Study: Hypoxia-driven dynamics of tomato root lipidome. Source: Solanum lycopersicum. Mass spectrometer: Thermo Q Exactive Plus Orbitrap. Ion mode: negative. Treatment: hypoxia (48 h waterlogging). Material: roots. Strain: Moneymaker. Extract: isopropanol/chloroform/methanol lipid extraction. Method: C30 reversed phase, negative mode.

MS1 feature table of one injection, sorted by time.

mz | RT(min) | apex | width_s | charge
112.9805 | 17.71 | 1.9e5 | 9 | -
130.9277 | 17.71 | 1.3e5 | 31 | -
875.6665 | 17.71 | 1.2e5 | 16 | 1
113.0231 | 17.71 | 2.1e5 | 3 | -
259.9007 | 17.71 | 2.0e5 | 23 | -
201.8584 | 17.71 | 7.6e4 | 25 | -
200.8582 | 17.74 | 3.0e5 | 26 | -
256.9063 | 17.74 | 9.2e4 | 26 | -
280.8984 | 17.74 | 6.6e4 | 31 | -
127.0387 | 17.74 | 5.7e4 | 9 | -
149.9358 | 17.75 | 3.2e5 | 53 | -
782.5709 | 17.75 | 2.8e5 | 10 | 1
112.9458 | 17.75 | 1.7e5 | 5 | -
158.9897 | 17.75 | 1.0e5 | 30 | -
135.8936 | 17.77 | 8.2e4 | 16 | -
212.8491 | 17.77 | 7.3e4 | 26 | -
294.9503 | 17.78 | 8.4e4 | 69 | -
485.4003 | 17.78 | 5.7e4 | 8 | 1
112.9449 | 17.81 | 1.7e5 | 2 | -
113.0217 | 17.81 | 8.0e4 | 3 | -
136.8904 | 17.81 | 2.1e5 | 18 | -
112.9801 | 17.81 | 1.8e5 | 10 | -
147.9201 | 17.81 | 7.1e4 | 226 | -
946.6909 | 17.82 | 1.9e5 | 10 | 1
113.0229 | 17.85 | 2.2e5 | 7 | -
158.9675 | 17.85 | 5.9e4 | 13 | -
529.4628 | 17.86 | 1.3e5 | 13 | -
796.5869 | 17.86 | 8.1e4 | 9 | 1
113.9249 | 17.88 | 3.5e5 | 10 | -
842.6367 | 17.89 | 4.4e5 | 11 | 1
112.9453 | 17.89 | 1.8e5 | 5 | -
112.9804 | 17.89 | 1.8e5 | 14 | -
910.6239 | 17.90 | 6.7e4 | 10 | 1
956.6139 | 17.92 | 7.0e4 | 12 | -
113.9249 | 17.99 | 2.7e5 | 5 | -
113.0229 | 17.99 | 2.0e5 | 3 | -
112.9806 | 17.99 | 1.6e5 | 9 | -
112.9809 | 18.01 | 1.5e5 | 7 | -
113.0237 | 18.02 | 1.6e5 | 4 | -
127.0388 | 18.02 | 6.0e4 | 17 | -
112.9445 | 18.05 | 1.2e5 | 2 | -
668.5838 | 18.07 | 8.4e4 | 10 | 1
112.9454 | 18.07 | 1.8e5 | 10 | -
736.5714 | 18.07 | 1.3e5 | 8 | 1
782.5614 | 18.07 | 8.7e4 | 6 | 1
112.9801 | 18.08 | 1.8e5 | 15 | -
100.9245 | 18.08 | 1.8e5 | 16 | -
158.9675 | 18.08 | 5.6e4 | 18 | -
115.9152 | 18.08 | 5.5e4 | 8 | -
114.9327 | 18.09 | 2.6e5 | 28 | -
113.0227 | 18.10 | 1.9e5 | 5 | -
130.9277 | 18.12 | 1.7e5 | 19 | -
158.9812 | 18.13 | 6.1e4 | 9 | -
133.9224 | 18.15 | 3.6e5 | 66 | -
118.9228 | 18.15 | 3.5e5 | 6 | -
130.9277 | 18.15 | 1.6e5 | 4 | -
182.9878 | 18.15 | 1.2e5 | 738 | -
134.9206 | 18.15 | 8.4e4 | 38 | -
143.0702 | 18.15 | 7.2e4 | 129 | -
113.9249 | 18.16 | 4.2e5 | 10 | -
135.8936 | 18.16 | 5.8e4 | 14 | -
113.0238 | 18.17 | 1.4e5 | 6 | -
115.9592 | 18.18 | 6.1e4 | 12 | -
214.9088 | 18.18 | 6.0e4 | 30 | -
114.9327 | 18.20 | 2.3e5 | 6 | -
190.9204 | 18.20 | 6.0e4 | 48 | -
100.9245 | 18.21 | 2.2e5 | 25 | 1
115.9236 | 18.21 | 6.0e4 | 18 | -
868.6076 | 18.21 | 5.7e4 | 9 | -
127.0387 | 18.21 | 5.6e4 | 10 | -
131.9144 | 18.22 | 1.7e5 | 100 | -
872.6382 | 18.22 | 7.7e4 | 8 | -
158.9896 | 18.22 | 9.1e4 | 4 | -
113.9249 | 18.23 | 3.9e5 | 20 | -
117.9177 | 18.23 | 2.5e5 | 26 | -
874.6633 | 18.23 | 2.0e5 | 13 | 1
112.9801 | 18.23 | 1.7e5 | 11 | -
112.9460 | 18.23 | 1.5e5 | 2 | -
145.9256 | 18.23 | 9.9e4 | 97 | -
115.9150 | 18.23 | 6.1e4 | 10 | -
158.9676 | 18.23 | 5.8e4 | 8 | -
101.9400 | 18.23 | 5.6e4 | 21 | -
115.8796 | 18.23 | 5.5e4 | 2 | -
130.9277 | 18.27 | 1.6e5 | 19 | -
854.5921 | 18.28 | 1.9e5 | 13 | 1
112.9451 | 18.28 | 1.7e5 | 5 | -
101.9227 | 18.28 | 6.5e4 | 35 | -
115.8787 | 18.28 | 5.8e4 | 8 | -
158.9096 | 18.28 | 5.5e4 | 22 | -
812.5719 | 18.32 | 4.3e5 | 12 | -
884.6390 | 18.32 | 2.4e5 | 12 | -
814.5769 | 18.32 | 9.7e4 | 12 | -
115.9603 | 18.32 | 5.7e4 | 17 | -
529.4628 | 18.33 | 1.2e5 | 15 | -
158.9897 | 18.34 | 9.8e4 | 14 | -
813.5747 | 18.34 | 3.2e5 | 12 | -
885.6426 | 18.34 | 1.5e5 | 10 | 1
652.5869 | 18.34 | 8.5e4 | 8 | 1
112.9806 | 18.40 | 1.7e5 | 13 | -
146.9224 | 18.40 | 8.0e4 | 28 | -
113.0230 | 18.40 | 2.0e5 | 3 | -
158.9676 | 18.43 | 5.7e4 | 33 | -
134.8934 | 18.44 | 3.3e5 | 23 | -
113.0235 | 18.45 | 1.8e5 | 3 | -
160.9344 | 18.46 | 6.8e4 | 53 | -
127.0388 | 18.46 | 6.3e4 | 13 | -
112.9451 | 18.47 | 1.8e5 | 8 | -
112.9808 | 18.47 | 1.7e5 | 5 | -
844.5983 | 18.47 | 1.6e5 | 14 | 1
127.0387 | 18.53 | 6.1e4 | 3 | -
113.0223 | 18.54 | 1.6e5 | 6 | -
112.9801 | 18.54 | 2.0e5 | 10 | -
160.8916 | 18.54 | 7.8e4 | 42 | -
112.9459 | 18.55 | 1.9e5 | 8 | -
872.6390 | 18.59 | 2.9e5 | 11 | 1
113.0234 | 18.59 | 2.1e5 | 5 | -
113.9249 | 18.59 | 3.2e5 | 8 | -
112.9803 | 18.59 | 1.8e5 | 6 | -
112.9803 | 18.63 | 1.9e5 | 7 | -
100.9245 | 18.63 | 1.8e5 | 6 | -
158.9897 | 18.64 | 1.1e5 | 19 | -
856.6523 | 18.64 | 8.0e4 | 9 | 1
112.9447 | 18.66 | 1.6e5 | 4 | -
851.6044 | 18.66 | 5.5e4 | 8 | -
113.0225 | 18.67 | 2.0e5 | 4 | -
127.0388 | 18.67 | 6.3e4 | 4 | -
158.9813 | 18.67 | 5.5e4 | 8 | -
113.0236 | 18.70 | 1.7e5 | 7 | -
113.9249 | 18.73 | 3.6e5 | 5 | -
127.0388 | 18.73 | 6.2e4 | 4 | -
826.5972 | 18.74 | 6.2e4 | 10 | -
134.8934 | 18.77 | 4.1e5 | 7 | -
784.5866 | 18.77 | 2.1e5 | 9 | 1
112.9801 | 18.77 | 2.0e5 | 15 | -
130.9277 | 18.78 | 1.4e5 | 21 | -
158.9677 | 18.80 | 6.0e4 | 9 | -
115.9151 | 18.80 | 5.7e4 | 11 | -
113.9249 | 18.81 | 3.8e5 | 6 | -
133.9224 | 18.81 | 3.0e5 | 16 | -
112.9463 | 18.81 | 1.4e5 | 4 | -
998.7223 | 18.81 | 1.1e5 | 11 | 1
158.9685 | 18.82 | 6.8e4 | 6 | -
158.9098 | 18.82 | 5.9e4 | 13 | -
115.8789 | 18.82 | 5.5e4 | 12 | -
112.9451 | 18.84 | 1.9e5 | 6 | -
543.4785 | 18.84 | 9.8e4 | 11 | 1
127.0387 | 18.85 | 5.8e4 | 12 | -
112.9801 | 18.89 | 1.8e5 | 6 | -
294.9504 | 18.89 | 1.0e5 | 20 | 1
117.0544 | 18.89 | 6.6e4 | 260 | -
113.0227 | 18.91 | 2.1e5 | 6 | -
197.9625 | 18.92 | 8.8e4 | 26 | -
112.9803 | 18.94 | 2.0e5 | 5 | -
115.9151 | 18.94 | 5.7e4 | 7 | -
290.8658 | 18.95 | 6.8e4 | 28 | -
142.9278 | 18.96 | 3.9e5 | 43 | -
113.9249 | 18.96 | 3.5e5 | 7 | -
133.9224 | 18.96 | 3.3e5 | 18 | -
149.9358 | 18.96 | 3.1e5 | 34 | -
117.9177 | 18.96 | 2.3e5 | 42 | -
130.9277 | 18.96 | 1.6e5 | 16 | -
334.8547 | 18.96 | 1.2e5 | 34 | -
156.8938 | 18.96 | 7.1e4 | 165 | -
115.8792 | 18.96 | 5.9e4 | 6 | -
160.9728 | 18.97 | 3.1e5 | 212 | -
213.9102 | 18.97 | 2.4e5 | 38 | -
210.9159 | 18.97 | 1.2e5 | 74 | -
146.9224 | 18.97 | 7.8e4 | 9 | -
199.8504 | 18.98 | 8.2e4 | 29 | -
134.9205 | 18.99 | 7.6e4 | 6 | -
134.8934 | 19.01 | 4.4e5 | 5 | -
115.9235 | 19.01 | 6.0e4 | 53 | -
200.8582 | 19.02 | 2.5e5 | 49 | -
113.0230 | 19.02 | 1.9e5 | 5 | -
335.8561 | 19.02 | 7.9e4 | 31 | -
201.8584 | 19.02 | 6.1e4 | 18 | -
187.8880 | 19.03 | 7.0e4 | 168 | -
336.8557 | 19.04 | 1.6e5 | 35 | -
228.9055 | 19.04 | 1.1e5 | 44 | -
338.8577 | 19.04 | 6.2e4 | 33 | -
219.8782 | 19.04 | 2.3e5 | 240 | -
499.4159 | 19.04 | 1.7e5 | 9 | -
330.8570 | 19.04 | 8.5e4 | 31 | -
256.9062 | 19.04 | 7.5e4 | 14 | -
856.6525 | 19.04 | 5.8e4 | 11 | 1
280.8983 | 19.04 | 5.7e4 | 19 | -
333.8560 | 19.05 | 1.1e5 | 49 | -
188.8871 | 19.05 | 8.4e4 | 98 | -
332.8551 | 19.05 | 5.9e4 | 38 | -
274.8959 | 19.05 | 5.7e4 | 16 | -
113.0238 | 19.08 | 1.6e5 | 8 | -
500.4192 | 19.08 | 6.0e4 | 10 | -
149.9358 | 19.09 | 3.1e5 | 28 | -
224.8799 | 19.09 | 1.5e5 | 220 | -
271.0161 | 19.09 | 1.3e5 | 37 | -
860.6390 | 19.09 | 7.6e4 | 10 | 1
826.5875 | 19.11 | 1.6e5 | 8 | 1
712.6101 | 19.11 | 1.5e5 | 9 | 1
780.5975 | 19.13 | 2.1e5 | 9 | 1
112.9458 | 19.13 | 1.8e5 | 8 | -
